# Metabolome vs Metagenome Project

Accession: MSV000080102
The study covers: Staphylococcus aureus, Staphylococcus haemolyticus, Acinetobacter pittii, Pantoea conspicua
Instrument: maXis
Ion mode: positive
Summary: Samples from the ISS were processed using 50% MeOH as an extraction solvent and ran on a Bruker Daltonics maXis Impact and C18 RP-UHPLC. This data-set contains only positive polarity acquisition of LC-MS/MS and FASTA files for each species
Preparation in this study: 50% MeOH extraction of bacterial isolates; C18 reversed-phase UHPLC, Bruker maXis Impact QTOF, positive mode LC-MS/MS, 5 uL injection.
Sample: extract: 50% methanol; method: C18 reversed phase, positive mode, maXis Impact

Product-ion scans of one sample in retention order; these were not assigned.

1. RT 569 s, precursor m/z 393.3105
* 112.0032 -> 0.06
* 117.0447 -> 0.05
* 124.1210 -> 0.05
* 139.1191 -> 0.05
* 149.0289 -> 1.00
* 150.0320 -> 0.25
* 151.0372 -> 0.06
* 153.0040 -> 0.05
* 155.0839 -> 0.06
* 169.0295 -> 0.05
* 195.1257 -> 0.05
* 290.1190 -> 0.05
* 292.1677 -> 0.05
* 303.2356 -> 0.06
* 305.1124 -> 0.05
* 349.2472 -> 0.12
* 391.2936 -> 0.10
* 393.3054 -> 0.21

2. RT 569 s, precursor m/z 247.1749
* 98.0693 -> 0.11
* 123.0183 -> 0.06
* 124.0916 -> 1.00
* 125.0949 -> 0.08
* 134.1076 -> 0.07
* 136.0924 -> 0.06
* 140.9658 -> 0.05
* 143.9625 -> 0.07
* 148.0949 -> 0.20
* 149.0685 -> 0.07
* 163.1019 -> 0.07
* 163.1251 -> 0.08
* 165.1206 -> 0.13
* 166.1267 -> 0.05
* 167.9972 -> 0.06
* 179.0756 -> 0.06
* 189.1161 -> 0.05
* 228.2424 -> 0.06

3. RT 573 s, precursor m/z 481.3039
* 80.9524 -> 0.11
* 82.9481 -> 0.10
* 96.9259 -> 0.10
* 101.0655 -> 0.11
* 181.9700 -> 0.11
* 196.8782 -> 0.10
* 200.2143 -> 0.11
* 212.1242 -> 0.11
* 216.9313 -> 0.10
* 283.2780 -> 0.16
* 304.9129 -> 0.10
* 311.3053 -> 0.11
* 343.2266 -> 0.14
* 420.3708 -> 0.11
* 455.4996 -> 0.13
* 478.4632 -> 0.10
* 479.3811 -> 0.16
* 481.3045 -> 1.00

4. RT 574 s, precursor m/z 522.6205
* 138.1375 -> 0.05
* 184.0299 -> 0.05
* 239.2125 -> 0.05
* 275.1278 -> 0.05
* 287.0993 -> 0.06
* 291.9973 -> 0.05
* 362.9643 -> 0.05
* 382.2004 -> 0.05
* 386.4131 -> 0.05
* 470.2759 -> 0.05
* 481.3045 -> 0.46
* 482.3089 -> 0.07
* 483.3005 -> 0.07
* 487.8753 -> 0.05
* 507.4251 -> 0.11
* 519.4487 -> 0.05
* 520.6228 -> 0.06
* 522.6198 -> 1.00

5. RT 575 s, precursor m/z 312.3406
* 100.0785 -> 0.05
* 103.0797 -> 0.06
* 109.1009 -> 0.04
* 111.0887 -> 0.07
* 116.1100 -> 0.10
* 121.1064 -> 0.05
* 155.1000 -> 0.04
* 159.9904 -> 0.05
* 166.0794 -> 0.05
* 180.1481 -> 0.05
* 189.1234 -> 0.04
* 218.8808 -> 0.04
* 229.0231 -> 0.05
* 236.7588 -> 0.06
* 268.2791 -> 0.06
* 297.2104 -> 0.04
* 310.3347 -> 0.05
* 312.3379 -> 1.00

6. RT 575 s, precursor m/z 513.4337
* 107.0550 -> 0.04
* 143.0944 -> 0.04
* 149.0331 -> 0.04
* 227.0898 -> 0.04
* 245.1486 -> 0.04
* 256.2729 -> 0.11
* 257.2770 -> 0.04
* 283.2762 -> 0.08
* 287.1729 -> 0.04
* 301.1540 -> 0.04
* 311.3134 -> 0.05
* 389.3369 -> 0.05
* 456.3732 -> 0.04
* 459.7215 -> 0.04
* 511.1717 -> 0.04
* 511.3159 -> 0.05
* 511.8191 -> 0.04
* 513.4316 -> 1.00

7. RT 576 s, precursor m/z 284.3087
* 84.0864 -> 0.26
* 85.0874 -> 0.09
* 95.0913 -> 0.09
* 95.1146 -> 0.10
* 97.0890 -> 0.10
* 98.1027 -> 0.21
* 109.1221 -> 0.09
* 112.1191 -> 0.10
* 119.0982 -> 0.13
* 132.0864 -> 0.09
* 135.0524 -> 0.10
* 159.0921 -> 0.16
* 201.9568 -> 0.10
* 210.2348 -> 0.10
* 241.2991 -> 0.10
* 266.2959 -> 0.19
* 267.2958 -> 0.12
* 284.3079 -> 1.00

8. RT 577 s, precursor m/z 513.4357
* 99.0514 -> 0.05
* 102.0975 -> 0.06
* 105.0695 -> 0.04
* 165.0954 -> 0.04
* 184.8986 -> 0.05
* 205.0962 -> 0.04
* 216.7678 -> 0.04
* 220.2293 -> 0.05
* 228.2423 -> 0.07
* 256.2721 -> 0.09
* 276.8953 -> 0.04
* 283.2731 -> 0.14
* 333.1596 -> 0.04
* 343.2370 -> 0.04
* 511.3220 -> 0.04
* 511.3827 -> 0.07
* 511.4127 -> 0.05
* 513.4357 -> 1.00

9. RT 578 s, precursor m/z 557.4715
* 177.1442 -> 0.04
* 184.0389 -> 0.09
* 184.9010 -> 0.05
* 185.9017 -> 0.05
* 231.2264 -> 0.05
* 233.1165 -> 0.04
* 254.1746 -> 0.04
* 294.0721 -> 0.04
* 312.3224 -> 0.04
* 318.1212 -> 0.04
* 376.7669 -> 0.06
* 399.2213 -> 0.04
* 442.2377 -> 0.05
* 444.1670 -> 0.04
* 515.3575 -> 0.04
* 554.3068 -> 0.04
* 555.4423 -> 0.05
* 557.4745 -> 1.00

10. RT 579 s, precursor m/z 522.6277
* 138.9170 -> 0.06
* 204.0790 -> 0.06
* 257.2613 -> 0.06
* 270.3345 -> 0.10
* 298.3573 -> 0.12
* 300.2161 -> 0.06
* 304.7904 -> 0.07
* 335.1059 -> 0.06
* 362.2089 -> 0.06
* 373.4174 -> 0.07
* 381.1360 -> 0.07
* 477.3383 -> 0.09
* 481.3195 -> 0.12
* 482.3094 -> 0.08
* 483.3322 -> 0.06
* 507.4471 -> 0.09
* 507.5574 -> 0.06
* 522.6285 -> 1.00

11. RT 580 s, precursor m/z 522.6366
* 106.0898 -> 0.06
* 124.0840 -> 0.05
* 143.0111 -> 0.07
* 158.9836 -> 0.05
* 184.9044 -> 0.05
* 216.9409 -> 0.05
* 255.1483 -> 0.05
* 256.2760 -> 0.05
* 268.3237 -> 0.05
* 270.1831 -> 0.10
* 296.2852 -> 0.05
* 298.3646 -> 0.07
* 299.3666 -> 0.05
* 310.8241 -> 0.06
* 353.2944 -> 0.05
* 437.2570 -> 0.05
* 507.4536 -> 0.05
* 522.6357 -> 1.00

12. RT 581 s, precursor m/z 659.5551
* 83.0919 -> 0.10
* 83.9185 -> 0.09
* 140.0737 -> 0.09
* 157.1419 -> 0.09
* 166.1002 -> 0.09
* 167.1343 -> 0.09
* 222.1604 -> 0.09
* 245.2438 -> 0.08
* 284.1852 -> 0.10
* 307.1411 -> 0.10
* 330.2583 -> 0.09
* 382.3522 -> 0.09
* 455.3780 -> 0.09
* 490.3217 -> 0.09
* 551.3614 -> 0.09
* 656.8174 -> 0.08
* 656.9855 -> 0.10
* 659.5540 -> 1.00

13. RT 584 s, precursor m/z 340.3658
* 88.0787 -> 0.07
* 89.0848 -> 0.09
* 97.1061 -> 0.08
* 107.0880 -> 0.08
* 112.0841 -> 0.06
* 121.1304 -> 0.07
* 139.9725 -> 0.06
* 185.1227 -> 0.06
* 195.0849 -> 0.06
* 198.9914 -> 0.06
* 223.2110 -> 0.08
* 252.1908 -> 0.07
* 284.2945 -> 0.10
* 285.3045 -> 0.07
* 296.2997 -> 0.08
* 297.2289 -> 0.06
* 338.3509 -> 0.17
* 340.3636 -> 1.00

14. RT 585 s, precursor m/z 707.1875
* 117.0909 -> 0.07
* 149.0495 -> 0.11
* 223.0667 -> 0.07
* 224.0740 -> 0.09
* 227.0437 -> 0.08
* 268.9780 -> 0.07
* 282.0601 -> 0.09
* 300.0747 -> 0.11
* 301.0885 -> 0.08
* 330.0031 -> 0.07
* 356.0711 -> 0.08
* 357.0796 -> 0.08
* 358.0617 -> 0.09
* 359.0688 -> 0.10
* 361.0314 -> 0.09
* 704.8287 -> 0.08
* 705.4969 -> 0.09
* 707.1870 -> 1.00

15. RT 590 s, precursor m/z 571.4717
* 213.0951 -> 0.05
* 247.9359 -> 0.04
* 284.3079 -> 0.07
* 285.3094 -> 0.04
* 297.1894 -> 0.04
* 311.3078 -> 0.06
* 399.2116 -> 0.04
* 403.2253 -> 0.05
* 444.8140 -> 0.04
* 459.8179 -> 0.04
* 511.4619 -> 0.04
* 515.0737 -> 0.04
* 522.5038 -> 0.05
* 568.3342 -> 0.04
* 568.4954 -> 0.04
* 568.6613 -> 0.04
* 569.7284 -> 0.04
* 571.4700 -> 1.00

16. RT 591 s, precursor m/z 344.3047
* 104.0574 -> 0.07
* 163.2051 -> 0.07
* 164.0824 -> 0.06
* 179.0880 -> 0.06
* 191.1493 -> 0.07
* 202.1398 -> 0.05
* 244.1765 -> 0.07
* 275.2622 -> 0.07
* 289.1431 -> 0.05
* 297.1961 -> 0.05
* 300.8881 -> 0.07
* 302.2551 -> 0.07
* 314.2494 -> 0.06
* 328.2756 -> 0.15
* 329.1205 -> 0.07
* 329.2791 -> 0.06
* 330.2874 -> 0.10
* 344.3046 -> 1.00

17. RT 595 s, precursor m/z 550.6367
* 90.9912 -> 0.07
* 181.0090 -> 0.07
* 184.8897 -> 0.10
* 201.0535 -> 0.08
* 242.8817 -> 0.08
* 248.9825 -> 0.07
* 269.2043 -> 0.09
* 271.0077 -> 0.08
* 298.3520 -> 0.10
* 311.2618 -> 0.08
* 327.2331 -> 0.07
* 345.1903 -> 0.07
* 373.3154 -> 0.07
* 414.0334 -> 0.08
* 448.8086 -> 0.13
* 494.0055 -> 0.08
* 502.8245 -> 0.08
* 550.6367 -> 1.00

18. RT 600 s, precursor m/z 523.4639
* 95.0833 -> 0.40
* 109.0987 -> 0.50
* 135.1178 -> 0.49
* 189.1176 -> 0.40
* 207.2009 -> 0.48
* 250.0635 -> 0.39
* 254.0494 -> 0.45
* 255.1338 -> 0.65
* 270.1498 -> 0.72
* 296.3194 -> 0.42
* 298.3475 -> 1.00
* 331.0374 -> 0.43
* 342.9735 -> 0.40
* 373.6753 -> 0.50
* 411.2290 -> 0.42
* 429.2683 -> 0.52
* 481.2598 -> 0.39
* 521.2845 -> 0.39

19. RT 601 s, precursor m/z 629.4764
* 90.9737 -> 0.05
* 97.0971 -> 0.05
* 115.1078 -> 0.06
* 155.1336 -> 0.05
* 158.9548 -> 0.05
* 177.1543 -> 0.05
* 255.0647 -> 0.05
* 292.1154 -> 0.05
* 371.2299 -> 0.11
* 384.6715 -> 0.05
* 416.7411 -> 0.05
* 428.1377 -> 0.05
* 570.1318 -> 0.06
* 584.8829 -> 0.05
* 613.6990 -> 0.07
* 627.3060 -> 0.07
* 627.4611 -> 0.07
* 629.4770 -> 1.00

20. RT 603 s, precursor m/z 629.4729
* 97.0672 -> 0.10
* 117.0906 -> 0.05
* 137.1031 -> 0.06
* 173.1469 -> 0.05
* 257.1503 -> 0.05
* 267.2667 -> 0.05
* 271.1447 -> 0.06
* 295.2275 -> 0.06
* 321.1787 -> 0.06
* 327.2095 -> 0.05
* 329.1794 -> 0.05
* 345.1924 -> 0.05
* 392.8966 -> 0.05
* 396.2292 -> 0.05
* 439.2653 -> 0.05
* 467.0680 -> 0.05
* 615.6132 -> 0.05
* 629.4752 -> 1.00

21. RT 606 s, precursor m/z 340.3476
* 62.9095 -> 0.08
* 70.9393 -> 0.07
* 88.0700 -> 0.07
* 93.0676 -> 0.08
* 102.0860 -> 0.16
* 107.0805 -> 0.07
* 128.1429 -> 0.08
* 130.1194 -> 0.07
* 135.0033 -> 0.07
* 184.1625 -> 0.07
* 195.1027 -> 0.07
* 211.0798 -> 0.08
* 276.7495 -> 0.07
* 303.3140 -> 0.08
* 320.1129 -> 0.09
* 326.1338 -> 0.07
* 338.3284 -> 0.09
* 340.3468 -> 1.00

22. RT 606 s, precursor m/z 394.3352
* 134.0929 -> 0.15
* 135.0968 -> 0.03
* 176.1929 -> 0.01
* 282.2105 -> 0.01
* 313.1912 -> 0.01
* 322.2441 -> 0.02
* 323.2509 -> 0.05
* 324.2573 -> 0.01
* 330.7089 -> 0.01
* 337.1624 -> 0.01
* 346.0992 -> 0.01
* 355.2339 -> 0.01
* 378.7032 -> 0.01
* 379.3110 -> 0.01
* 394.3363 -> 1.00

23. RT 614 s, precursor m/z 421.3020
* 126.0530 -> 0.13
* 129.1246 -> 0.12
* 141.0858 -> 0.12
* 156.1320 -> 0.10
* 253.1089 -> 0.11
* 269.1033 -> 0.11
* 309.1787 -> 0.16
* 311.3698 -> 0.10
* 321.1334 -> 0.14
* 329.2365 -> 0.10
* 365.2414 -> 0.45
* 365.3105 -> 0.11
* 366.2475 -> 0.31
* 373.1619 -> 0.13
* 376.1110 -> 0.10
* 401.0571 -> 0.10
* 419.2705 -> 0.11
* 421.2997 -> 1.00

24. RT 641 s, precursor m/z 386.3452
* 129.0583 -> 0.06
* 150.1418 -> 0.09
* 187.0970 -> 0.06
* 231.1202 -> 0.07
* 257.1677 -> 0.06
* 269.2447 -> 0.06
* 273.1764 -> 0.06
* 280.1196 -> 0.06
* 321.3492 -> 0.06
* 324.3316 -> 0.06
* 341.2142 -> 0.06
* 356.0940 -> 0.06
* 359.1276 -> 0.06
* 370.3089 -> 0.08
* 371.3258 -> 0.07
* 384.3257 -> 0.06
* 384.7758 -> 0.06
* 386.3453 -> 1.00

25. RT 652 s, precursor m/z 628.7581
* 115.0759 -> 0.12
* 162.9948 -> 0.12
* 193.0043 -> 0.12
* 206.1366 -> 0.17
* 219.0622 -> 0.11
* 296.1062 -> 0.12
* 305.2433 -> 0.11
* 337.0930 -> 0.11
* 344.2257 -> 0.11
* 363.1629 -> 0.12
* 367.1679 -> 0.11
* 371.2269 -> 0.11
* 387.2643 -> 0.12
* 496.3333 -> 0.14
* 583.3808 -> 0.13
* 603.4568 -> 0.12
* 621.1050 -> 0.13
* 628.7506 -> 1.00

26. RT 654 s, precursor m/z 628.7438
* 97.0877 -> 0.08
* 186.1240 -> 0.08
* 200.1191 -> 0.07
* 307.1385 -> 0.07
* 371.2406 -> 0.07
* 400.2355 -> 0.08
* 430.0858 -> 0.06
* 467.7901 -> 0.09
* 515.0507 -> 0.07
* 518.1275 -> 0.07
* 530.3657 -> 0.07
* 544.1562 -> 0.06
* 554.3494 -> 0.07
* 555.3702 -> 0.07
* 561.3591 -> 0.07
* 621.4349 -> 0.06
* 625.7714 -> 0.08
* 628.7459 -> 1.00

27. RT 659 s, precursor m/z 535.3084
* 90.9731 -> 0.13
* 133.0712 -> 0.12
* 142.9311 -> 0.17
* 162.9940 -> 0.14
* 172.0261 -> 0.11
* 220.9936 -> 0.12
* 254.0828 -> 0.13
* 272.1432 -> 0.12
* 298.0788 -> 0.10
* 313.1209 -> 0.10
* 315.1573 -> 0.14
* 329.0549 -> 0.13
* 343.2139 -> 0.12
* 441.1326 -> 0.11
* 479.3036 -> 0.12
* 488.3413 -> 0.11
* 533.3249 -> 0.13
* 535.3091 -> 1.00

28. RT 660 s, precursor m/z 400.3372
* 100.0735 -> 0.04
* 110.0796 -> 0.04
* 142.0634 -> 0.05
* 153.0531 -> 0.04
* 172.1259 -> 0.16
* 179.1223 -> 0.04
* 245.0676 -> 0.05
* 272.1894 -> 0.05
* 273.1413 -> 0.05
* 284.2477 -> 0.05
* 291.1358 -> 0.04
* 293.6818 -> 0.05
* 313.0682 -> 0.04
* 315.1659 -> 0.04
* 343.2040 -> 0.10
* 353.2276 -> 0.05
* 355.3141 -> 0.04
* 400.3365 -> 1.00

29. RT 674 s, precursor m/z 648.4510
* 163.0027 -> 0.09
* 175.1389 -> 0.08
* 185.0945 -> 0.08
* 242.9377 -> 0.06
* 255.1622 -> 0.07
* 294.1812 -> 0.08
* 313.2115 -> 0.06
* 332.1277 -> 0.06
* 344.2347 -> 0.06
* 438.2985 -> 0.08
* 503.3152 -> 0.06
* 506.3435 -> 0.13
* 516.0651 -> 0.07
* 554.3584 -> 0.07
* 589.1628 -> 0.07
* 603.8980 -> 0.07
* 641.9476 -> 0.08
* 648.4471 -> 1.00

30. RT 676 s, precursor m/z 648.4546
* 87.0474 -> 0.12
* 115.0751 -> 0.10
* 117.0945 -> 0.11
* 157.1034 -> 0.10
* 186.1201 -> 0.11
* 313.1968 -> 0.12
* 333.1837 -> 0.10
* 342.2176 -> 0.10
* 346.2081 -> 0.11
* 429.2990 -> 0.13
* 474.3128 -> 0.11
* 533.2044 -> 0.11
* 553.8781 -> 0.13
* 617.0184 -> 0.15
* 645.6872 -> 0.10
* 646.1877 -> 0.11
* 646.9405 -> 0.14
* 648.4526 -> 1.00

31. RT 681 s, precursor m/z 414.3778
* 107.0541 -> 0.06
* 116.0533 -> 0.05
* 124.1232 -> 0.06
* 127.0146 -> 0.07
* 155.0168 -> 0.06
* 157.1078 -> 0.08
* 170.8950 -> 0.06
* 273.1031 -> 0.06
* 325.2140 -> 0.06
* 327.2367 -> 0.06
* 343.2172 -> 0.07
* 345.2051 -> 0.09
* 345.2409 -> 0.05
* 346.0551 -> 0.07
* 370.1305 -> 0.06
* 399.3535 -> 0.05
* 408.0003 -> 0.06
* 414.3779 -> 1.00

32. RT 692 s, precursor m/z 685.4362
* 186.1293 -> 0.04
* 287.1587 -> 0.04
* 322.9246 -> 0.05
* 345.1935 -> 0.05
* 389.2673 -> 0.05
* 396.9211 -> 0.07
* 468.9865 -> 0.04
* 609.3933 -> 0.04
* 679.4529 -> 0.04
* 682.1279 -> 0.16
* 682.4622 -> 0.16
* 682.7028 -> 0.05
* 682.7922 -> 0.19
* 683.1334 -> 0.14
* 683.1683 -> 0.06
* 683.3820 -> 0.06
* 683.4728 -> 0.09
* 685.4383 -> 1.00

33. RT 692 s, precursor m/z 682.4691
* 115.0796 -> 0.21
* 117.0907 -> 0.17
* 286.1423 -> 0.17
* 352.2241 -> 0.23
* 380.2330 -> 0.17
* 402.2633 -> 0.19
* 410.0416 -> 0.19
* 492.6624 -> 0.17
* 495.2761 -> 0.26
* 545.8517 -> 0.21
* 547.7529 -> 0.27
* 575.3791 -> 0.21
* 576.3666 -> 0.17
* 607.3821 -> 0.23
* 611.1514 -> 0.19
* 663.4360 -> 0.17
* 664.4655 -> 0.27
* 682.4619 -> 1.00

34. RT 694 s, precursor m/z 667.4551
* 106.9522 -> 0.22
* 108.0859 -> 0.22
* 157.1234 -> 0.36
* 215.1463 -> 0.17
* 233.1696 -> 0.17
* 293.6867 -> 0.17
* 408.2725 -> 0.17
* 409.0762 -> 0.21
* 438.7780 -> 0.20
* 455.9230 -> 0.20
* 459.9941 -> 0.17
* 474.3313 -> 0.21
* 524.3737 -> 0.17
* 525.3802 -> 0.18
* 578.3968 -> 0.21
* 621.2228 -> 0.22
* 665.4191 -> 0.22
* 667.4517 -> 1.00

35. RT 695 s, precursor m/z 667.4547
* 90.9785 -> 0.84
* 99.0649 -> 0.64
* 108.0836 -> 0.87
* 186.1270 -> 0.88
* 221.0022 -> 0.76
* 233.0750 -> 0.71
* 301.2010 -> 0.71
* 347.2050 -> 0.66
* 429.7632 -> 0.74
* 496.3286 -> 0.73
* 505.3334 -> 1.00
* 507.4192 -> 0.81
* 526.3730 -> 0.67
* 563.3893 -> 0.66
* 584.8822 -> 0.72
* 612.3993 -> 0.65
* 621.4595 -> 0.58
* 664.9411 -> 0.63

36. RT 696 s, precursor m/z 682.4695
* 123.0409 -> 0.28
* 204.0269 -> 0.30
* 209.0146 -> 0.29
* 271.1447 -> 0.26
* 343.2125 -> 0.38
* 357.2216 -> 0.32
* 381.9166 -> 0.29
* 384.2549 -> 0.27
* 403.2744 -> 0.27
* 438.2735 -> 0.26
* 451.3023 -> 0.27
* 491.0304 -> 0.28
* 496.8311 -> 0.28
* 571.2610 -> 0.30
* 607.3968 -> 0.33
* 641.9080 -> 0.28
* 679.4478 -> 0.33
* 682.4658 -> 1.00

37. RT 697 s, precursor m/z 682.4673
* 191.1120 -> 0.17
* 273.1098 -> 0.19
* 314.2043 -> 0.19
* 343.2252 -> 0.24
* 359.2055 -> 0.18
* 380.2355 -> 0.22
* 402.7410 -> 0.20
* 445.2859 -> 0.20
* 489.3198 -> 0.18
* 496.8268 -> 0.20
* 538.3639 -> 0.21
* 542.1619 -> 0.20
* 545.3743 -> 0.18
* 547.8654 -> 0.25
* 599.8726 -> 0.18
* 622.4380 -> 0.18
* 677.4008 -> 0.19
* 682.4663 -> 1.00

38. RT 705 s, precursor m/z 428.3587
* 106.0544 -> 0.04
* 154.1094 -> 0.04
* 158.9499 -> 0.13
* 159.0015 -> 0.05
* 174.9822 -> 0.05
* 176.9757 -> 0.04
* 235.1057 -> 0.04
* 259.1057 -> 0.05
* 294.9126 -> 0.06
* 300.0877 -> 0.04
* 303.1290 -> 0.04
* 313.1853 -> 0.04
* 316.1826 -> 0.04
* 370.1610 -> 0.04
* 371.1905 -> 0.04
* 425.3029 -> 0.04
* 426.2668 -> 0.04
* 428.3598 -> 1.00

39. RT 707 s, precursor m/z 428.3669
* 81.9888 -> 0.10
* 158.9549 -> 0.26
* 169.0201 -> 0.09
* 207.0479 -> 0.07
* 226.9487 -> 0.08
* 236.9843 -> 0.08
* 255.0429 -> 0.07
* 259.0809 -> 0.08
* 281.1281 -> 0.08
* 289.0421 -> 0.07
* 293.1926 -> 0.08
* 297.0968 -> 0.08
* 301.2225 -> 0.08
* 325.2038 -> 0.09
* 326.1652 -> 0.09
* 327.2155 -> 0.13
* 413.3460 -> 0.08
* 428.3655 -> 1.00

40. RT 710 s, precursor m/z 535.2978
* 140.0591 -> 0.07
* 162.9872 -> 0.09
* 170.9726 -> 0.07
* 198.9888 -> 0.07
* 213.0383 -> 0.07
* 255.0411 -> 0.10
* 263.0134 -> 0.08
* 271.1411 -> 0.07
* 346.1369 -> 0.07
* 401.1298 -> 0.08
* 417.0707 -> 0.07
* 441.1030 -> 0.08
* 443.0883 -> 0.07
* 463.1950 -> 0.08
* 473.3465 -> 0.08
* 494.5010 -> 0.07
* 533.3217 -> 0.15
* 535.3010 -> 1.00

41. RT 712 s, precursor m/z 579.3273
* 140.0622 -> 0.10
* 197.0512 -> 0.09
* 221.1019 -> 0.08
* 241.0342 -> 0.10
* 315.1346 -> 0.09
* 316.1800 -> 0.10
* 325.1930 -> 0.08
* 391.2065 -> 0.11
* 395.1902 -> 0.11
* 398.2270 -> 0.09
* 422.0118 -> 0.14
* 435.1140 -> 0.09
* 437.1869 -> 0.08
* 446.2154 -> 0.11
* 493.2326 -> 0.09
* 565.2560 -> 0.09
* 577.3537 -> 0.11
* 579.3292 -> 1.00

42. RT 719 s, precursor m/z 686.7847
* 108.0840 -> 0.20
* 157.0994 -> 0.15
* 175.1301 -> 0.13
* 273.1814 -> 0.14
* 305.8518 -> 0.16
* 345.2510 -> 0.13
* 351.0221 -> 0.14
* 387.2169 -> 0.14
* 389.2334 -> 0.19
* 390.2416 -> 0.15
* 409.7408 -> 0.13
* 467.1802 -> 0.14
* 480.9562 -> 0.13
* 487.0569 -> 0.13
* 504.3298 -> 0.15
* 631.9125 -> 0.17
* 679.4379 -> 0.15
* 686.7819 -> 1.00

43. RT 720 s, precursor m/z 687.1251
* 188.0997 -> 0.12
* 255.0522 -> 0.12
* 271.1626 -> 0.10
* 274.1595 -> 0.10
* 281.1017 -> 0.10
* 319.8641 -> 0.12
* 380.2398 -> 0.13
* 390.2407 -> 0.12
* 438.2697 -> 0.11
* 466.2991 -> 0.12
* 525.3705 -> 0.10
* 525.8436 -> 0.10
* 559.3593 -> 0.11
* 612.5308 -> 0.12
* 647.5089 -> 0.11
* 685.3058 -> 0.14
* 685.4412 -> 0.16
* 687.1258 -> 1.00

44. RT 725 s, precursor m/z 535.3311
* 139.0510 -> 0.11
* 149.1117 -> 0.13
* 218.0128 -> 0.09
* 239.2488 -> 0.10
* 285.3357 -> 0.09
* 326.2303 -> 0.11
* 327.2400 -> 0.12
* 331.1823 -> 0.10
* 334.0754 -> 0.12
* 337.0103 -> 0.13
* 343.2206 -> 0.10
* 353.2436 -> 0.11
* 409.1894 -> 0.13
* 449.2337 -> 0.09
* 513.8539 -> 0.09
* 532.4971 -> 0.12
* 533.3707 -> 0.14
* 535.3307 -> 1.00

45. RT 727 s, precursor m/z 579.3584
* 139.0317 -> 0.17
* 158.9764 -> 0.11
* 162.0161 -> 0.11
* 163.0196 -> 0.10
* 200.9991 -> 0.09
* 229.1035 -> 0.12
* 243.0914 -> 0.11
* 251.0936 -> 0.10
* 278.2040 -> 0.09
* 281.0794 -> 0.09
* 286.1042 -> 0.11
* 287.1609 -> 0.10
* 327.2266 -> 0.16
* 373.2331 -> 0.13
* 374.2470 -> 0.10
* 412.0116 -> 0.10
* 577.4417 -> 0.10
* 579.3603 -> 1.00

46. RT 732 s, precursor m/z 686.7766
* 123.0760 -> 0.06
* 157.0923 -> 0.06
* 216.9172 -> 0.06
* 331.2018 -> 0.07
* 351.7144 -> 0.06
* 377.1778 -> 0.06
* 438.2672 -> 0.09
* 447.1911 -> 0.06
* 467.7939 -> 0.07
* 473.9665 -> 0.06
* 475.0274 -> 0.07
* 554.8415 -> 0.09
* 565.3307 -> 0.06
* 639.8663 -> 0.06
* 641.4059 -> 0.06
* 667.5588 -> 0.06
* 676.7322 -> 0.07
* 686.7742 -> 1.00

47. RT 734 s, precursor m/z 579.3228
* 90.9759 -> 0.08
* 155.0287 -> 0.08
* 183.0868 -> 0.10
* 196.2389 -> 0.11
* 233.0483 -> 0.09
* 243.0677 -> 0.09
* 263.0907 -> 0.08
* 270.0815 -> 0.11
* 325.2090 -> 0.08
* 327.2104 -> 0.14
* 359.1828 -> 0.08
* 371.2054 -> 0.08
* 373.1765 -> 0.09
* 373.2115 -> 0.18
* 441.2489 -> 0.09
* 453.1856 -> 0.08
* 577.3008 -> 0.08
* 579.3243 -> 1.00

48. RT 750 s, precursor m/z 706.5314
* 150.1067 -> 0.11
* 157.1334 -> 0.09
* 163.0120 -> 0.12
* 255.0767 -> 0.10
* 379.7612 -> 0.10
* 381.7823 -> 0.13
* 389.2743 -> 0.15
* 409.2993 -> 0.10
* 437.2473 -> 0.10
* 437.8070 -> 0.12
* 458.3279 -> 0.12
* 467.3303 -> 0.11
* 496.3630 -> 0.10
* 545.4129 -> 0.14
* 697.8825 -> 0.11
* 702.9595 -> 0.10
* 704.7791 -> 0.11
* 706.5347 -> 1.00

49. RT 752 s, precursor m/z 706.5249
* 133.0333 -> 0.08
* 205.1158 -> 0.08
* 313.7205 -> 0.08
* 313.8403 -> 0.08
* 327.2530 -> 0.08
* 342.2461 -> 0.07
* 350.2463 -> 0.10
* 389.2738 -> 0.10
* 400.2684 -> 0.10
* 467.3428 -> 0.08
* 468.3318 -> 0.10
* 661.4967 -> 0.09
* 675.0169 -> 0.08
* 681.2497 -> 0.08
* 701.2009 -> 0.08
* 703.5103 -> 0.17
* 704.2128 -> 0.09
* 706.5240 -> 1.00

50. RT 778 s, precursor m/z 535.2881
* 82.0098 -> 0.15
* 137.9853 -> 0.09
* 155.0644 -> 0.12
* 162.0120 -> 0.09
* 182.1496 -> 0.09
* 218.9747 -> 0.12
* 233.9352 -> 0.09
* 262.0887 -> 0.08
* 278.1176 -> 0.09
* 290.9116 -> 0.11
* 401.1084 -> 0.09
* 423.2052 -> 0.10
* 430.8949 -> 0.09
* 441.7819 -> 0.09
* 487.0171 -> 0.08
* 533.2900 -> 0.12
* 533.3222 -> 0.11
* 535.2922 -> 1.00

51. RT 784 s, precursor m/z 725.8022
* 72.1069 -> 0.11
* 157.0942 -> 0.10
* 186.1187 -> 0.16
* 233.1778 -> 0.10
* 244.1557 -> 0.10
* 313.1845 -> 0.25
* 349.2198 -> 0.09
* 380.2362 -> 0.12
* 400.7350 -> 0.09
* 438.2805 -> 0.11
* 467.2914 -> 0.12
* 467.7491 -> 0.10
* 498.9576 -> 0.10
* 525.3441 -> 0.11
* 659.4559 -> 0.09
* 692.7032 -> 0.10
* 692.9125 -> 0.10
* 725.8048 -> 1.00

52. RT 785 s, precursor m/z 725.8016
* 175.1297 -> 0.09
* 186.1111 -> 0.10
* 325.1985 -> 0.08
* 341.0265 -> 0.08
* 351.2111 -> 0.08
* 380.2375 -> 0.08
* 409.2490 -> 0.10
* 409.7599 -> 0.09
* 467.2807 -> 0.08
* 467.7962 -> 0.09
* 468.2924 -> 0.10
* 505.3110 -> 0.11
* 612.9034 -> 0.10
* 684.6094 -> 0.09
* 685.3846 -> 0.08
* 688.9280 -> 0.10
* 690.0867 -> 0.09
* 725.8000 -> 1.00

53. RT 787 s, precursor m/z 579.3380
* 90.9720 -> 0.10
* 197.9928 -> 0.08
* 255.0499 -> 0.14
* 309.0635 -> 0.09
* 322.2003 -> 0.08
* 327.2214 -> 0.08
* 328.2267 -> 0.08
* 331.1318 -> 0.08
* 341.0438 -> 0.09
* 373.2130 -> 0.08
* 374.2251 -> 0.08
* 380.1357 -> 0.08
* 447.5263 -> 0.09
* 494.0287 -> 0.09
* 516.0645 -> 0.08
* 570.8828 -> 0.08
* 577.2505 -> 0.12
* 579.3354 -> 1.00

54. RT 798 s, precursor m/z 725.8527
* 186.1223 -> 0.05
* 215.1833 -> 0.04
* 233.1173 -> 0.05
* 286.1355 -> 0.05
* 342.8013 -> 0.05
* 380.7731 -> 0.05
* 438.3041 -> 0.07
* 447.3019 -> 0.07
* 467.3145 -> 0.04
* 496.3403 -> 0.10
* 554.3969 -> 0.05
* 554.8820 -> 0.04
* 583.3929 -> 0.06
* 646.2375 -> 0.05
* 679.4742 -> 0.05
* 721.7870 -> 0.06
* 723.7377 -> 0.06
* 725.8458 -> 1.00

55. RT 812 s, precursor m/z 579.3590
* 90.9779 -> 0.14
* 107.9654 -> 0.11
* 140.0680 -> 0.10
* 158.9646 -> 0.09
* 163.0026 -> 0.09
* 233.0784 -> 0.10
* 241.0636 -> 0.09
* 327.2311 -> 0.32
* 328.2517 -> 0.16
* 373.2157 -> 0.14
* 373.2525 -> 0.13
* 445.0392 -> 0.10
* 453.2162 -> 0.12
* 493.2292 -> 0.10
* 503.9129 -> 0.10
* 507.3682 -> 0.09
* 511.3072 -> 0.10
* 579.3629 -> 1.00

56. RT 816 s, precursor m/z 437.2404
* 90.9870 -> 0.14
* 143.0150 -> 0.12
* 163.0153 -> 0.21
* 171.0163 -> 0.11
* 184.9939 -> 0.11
* 235.0489 -> 0.13
* 239.1158 -> 0.12
* 255.0811 -> 0.13
* 260.1234 -> 0.11
* 287.1060 -> 0.12
* 295.0593 -> 0.11
* 325.2415 -> 0.11
* 327.2597 -> 0.18
* 373.2750 -> 0.12
* 390.2552 -> 0.12
* 434.4426 -> 0.12
* 435.3689 -> 0.19
* 437.2407 -> 1.00

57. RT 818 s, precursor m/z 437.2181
* 88.0980 -> 0.17
* 90.9892 -> 0.15
* 121.0666 -> 0.16
* 140.0790 -> 0.26
* 153.1035 -> 0.15
* 163.0075 -> 0.22
* 171.0059 -> 0.15
* 201.0081 -> 0.15
* 203.9897 -> 0.15
* 218.0981 -> 0.16
* 233.1272 -> 0.16
* 255.0769 -> 0.16
* 268.1887 -> 0.14
* 308.1537 -> 0.16
* 325.2369 -> 0.15
* 327.2479 -> 0.20
* 435.3590 -> 0.24
* 437.2157 -> 1.00

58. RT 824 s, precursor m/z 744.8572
* 117.0902 -> 0.11
* 178.9898 -> 0.10
* 186.1205 -> 0.18
* 244.1719 -> 0.10
* 380.2613 -> 0.10
* 400.2552 -> 0.10
* 438.3040 -> 0.14
* 467.3117 -> 0.19
* 467.8127 -> 0.09
* 493.6698 -> 0.11
* 496.3342 -> 0.10
* 496.8407 -> 0.10
* 525.8643 -> 0.12
* 706.9969 -> 0.11
* 707.2242 -> 0.10
* 729.7628 -> 0.10
* 743.3039 -> 0.10
* 744.8553 -> 1.00

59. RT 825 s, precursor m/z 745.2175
* 229.1575 -> 0.08
* 244.1713 -> 0.08
* 313.2079 -> 0.13
* 342.7394 -> 0.10
* 380.7587 -> 0.08
* 381.4029 -> 0.08
* 437.2922 -> 0.08
* 438.8244 -> 0.08
* 467.3369 -> 0.10
* 525.3731 -> 0.08
* 554.4192 -> 0.10
* 583.4258 -> 0.08
* 632.2551 -> 0.09
* 641.4761 -> 0.14
* 729.0351 -> 0.09
* 739.4587 -> 0.11
* 740.0930 -> 0.10
* 745.2173 -> 1.00

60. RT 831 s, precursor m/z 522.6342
* 144.9987 -> 0.06
* 152.9836 -> 0.06
* 158.9768 -> 0.06
* 168.0097 -> 0.06
* 184.9974 -> 0.09
* 191.0872 -> 0.06
* 217.0326 -> 0.07
* 220.1330 -> 0.06
* 255.1585 -> 0.08
* 292.7006 -> 0.06
* 307.0687 -> 0.07
* 321.8382 -> 0.06
* 363.1870 -> 0.06
* 371.2171 -> 0.06
* 442.8294 -> 0.06
* 495.8718 -> 0.07
* 520.6539 -> 0.07
* 522.6357 -> 1.00

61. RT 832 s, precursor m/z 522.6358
* 158.9742 -> 0.13
* 163.0093 -> 0.10
* 193.0977 -> 0.10
* 205.8941 -> 0.11
* 231.1169 -> 0.11
* 270.1711 -> 0.23
* 270.3353 -> 0.22
* 286.9124 -> 0.10
* 295.1361 -> 0.10
* 303.8190 -> 0.14
* 316.2147 -> 0.12
* 341.2324 -> 0.10
* 343.2440 -> 0.15
* 365.1924 -> 0.10
* 431.2785 -> 0.12
* 477.8627 -> 0.11
* 494.9184 -> 0.09
* 522.6386 -> 1.00

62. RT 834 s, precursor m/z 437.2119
* 84.9661 -> 0.13
* 135.0126 -> 0.13
* 141.1015 -> 0.11
* 142.0311 -> 0.11
* 163.0060 -> 0.16
* 184.9882 -> 0.13
* 205.0271 -> 0.11
* 212.2455 -> 0.11
* 231.0916 -> 0.13
* 241.0882 -> 0.10
* 242.2904 -> 0.16
* 257.0678 -> 0.10
* 329.1718 -> 0.13
* 355.1910 -> 0.11
* 371.2385 -> 0.12
* 420.3266 -> 0.12
* 435.2268 -> 0.16
* 437.2100 -> 1.00

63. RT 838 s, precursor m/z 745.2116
* 175.1384 -> 0.05
* 321.2073 -> 0.03
* 331.2260 -> 0.04
* 339.2120 -> 0.04
* 380.2657 -> 0.03
* 389.2655 -> 0.03
* 393.3096 -> 0.05
* 438.3085 -> 0.04
* 439.7955 -> 0.04
* 467.3279 -> 0.05
* 468.3340 -> 0.06
* 487.8560 -> 0.05
* 525.3636 -> 0.08
* 641.9601 -> 0.05
* 679.4849 -> 0.03
* 743.5211 -> 0.05
* 743.5682 -> 0.04
* 745.2114 -> 1.00

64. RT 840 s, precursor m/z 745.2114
* 351.2434 -> 0.03
* 380.2542 -> 0.05
* 389.2667 -> 0.06
* 409.2816 -> 0.04
* 435.3046 -> 0.03
* 447.3081 -> 0.05
* 467.3262 -> 0.07
* 496.8622 -> 0.04
* 525.8780 -> 0.04
* 621.4492 -> 0.05
* 728.4979 -> 0.03
* 736.0162 -> 0.03
* 738.5447 -> 0.03
* 741.6195 -> 0.04
* 742.7513 -> 0.04
* 743.0641 -> 0.06
* 743.5376 -> 0.09
* 745.2098 -> 1.00
